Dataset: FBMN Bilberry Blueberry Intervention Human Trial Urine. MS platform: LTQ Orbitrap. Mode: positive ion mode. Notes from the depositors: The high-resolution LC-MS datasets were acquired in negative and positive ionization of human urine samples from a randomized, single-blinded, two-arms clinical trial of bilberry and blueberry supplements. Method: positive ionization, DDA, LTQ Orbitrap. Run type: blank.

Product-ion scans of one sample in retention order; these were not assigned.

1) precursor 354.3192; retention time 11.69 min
strong (>30%): 331.3033 313.2925
medium (5-30%): 340.7546 295.2814 352.7521 270.0769
weak (<5%): 199.9295 199.8487 133.8878 200.0594 95.8695 95.9361 95.9091 200.1292 95.8874 200.0097 120.0344 342.7787 133.9616 142.8495 95.9641 133.9238 200.1064 200.1920 200.2136 133.8423 199.0485 199.9925 199.9769 95.9834 95.9496 95.8976 95.8642 133.9438 330.8143 134.0070

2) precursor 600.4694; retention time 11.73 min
strong (>30%): 583.4424 340.7769
medium (5-30%): 571.3450 352.7217 270.0525 415.2562 342.8008 199.8486 200.1776 200.0314 409.0729 200.0639 480.0853 199.9837 199.0514 167.9735 199.9409 348.9633 474.9749 200.1059 466.4173 330.6638
weak (<5%): 330.8039 314.7561 206.0974 200.0021 288.2261 170.9906 310.2683 168.8660 378.9194 330.9566 199.9040 234.1543

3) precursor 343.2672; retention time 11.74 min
strong (>30%): 325.2562
medium (5-30%): 340.7714 95.8995 270.0495 95.8719 133.9346 199.8491 200.0604 95.9788 200.0714 120.0219 142.8366 95.9114 133.9407 200.2143 200.0895 95.9522 330.8663 134.0188 96.0057 133.9570 134.0318 199.0545
weak (<5%): 200.1417 133.9802 200.1194 134.0651 95.9843 308.2265 279.8329 167.9669 95.9314 95.9361 200.2340 281.3277 200.1710

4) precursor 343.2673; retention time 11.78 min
strong (>30%): 325.2562 190.9940 340.7639
medium (5-30%): 270.0374 199.8518 95.8799 95.8880 200.0108 200.1010 95.9786 133.9007 95.9518 191.0599 95.9026 95.9095 133.8560 133.9487 142.8300 340.7096 200.2285 95.9201 120.0174 95.8692 200.0297 340.8711 199.9453 95.8919 199.0539 200.0774 190.9278 95.9838 340.8095 95.9360 96.0063 190.9106 133.9303

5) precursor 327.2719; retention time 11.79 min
strong (>30%): 309.2610
medium (5-30%): 249.2579 327.2743 270.0640 133.8478 199.8490 199.0512 200.0951 227.1822 200.1979 213.1676 95.9067 199.9422 133.8933 95.8904 95.8994 95.8781 200.0642 299.2426
weak (<5%): 133.9480 95.9347 200.1128 200.1334 281.2303 95.8726 200.0021 95.9253 95.8628 95.9753 95.9480 200.0208 134.0108 133.9285 147.0837 133.8764 95.9137

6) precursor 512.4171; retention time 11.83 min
strong (>30%): 495.3891 340.7530
medium (5-30%): 352.7325 466.5723 270.0600 342.7915 199.8476 200.0817 133.8939 200.0020 200.1747 409.0881 200.2209 474.8791 142.8442 200.0553 480.1079 340.7042 134.0801 200.2575 167.9675 133.9353 340.7981 330.7217 199.0511 307.2688 134.0209 200.2061 133.9706 348.8934 327.2020 200.0247 134.0337
weak (<5%): 200.1183 133.9194 282.1371

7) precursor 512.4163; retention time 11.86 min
strong (>30%): 495.3897 340.7635
medium (5-30%): 352.7358 199.8496 342.8023 200.1191 270.0636 330.8075 409.0836 200.0417 133.9356 340.7172 133.9926 200.1905 199.0535 200.0609 474.8847 133.9205 134.0052 133.9637 200.1449 200.0204 340.8116 200.0882 133.9802 200.2299 142.8438 133.9064 340.8622 133.8746 133.9103 133.8601 383.9641 138.8191 327.2027 134.0381

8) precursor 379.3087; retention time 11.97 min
strong (>30%): 363.3106 340.7894
medium (5-30%): 95.8567 200.0303 199.8500 200.1454 95.8856 352.7120 342.7985 133.9204 133.8539 95.9115 95.8975 199.9448 200.2284 200.0918 133.8765 199.9266 95.9204 95.9479 270.0461 133.9811 133.9719 167.9698 95.9759 95.9382 120.0213 133.8405 200.0536 133.9093 330.7791 95.9646 95.9825 250.1837 348.8672 200.1748
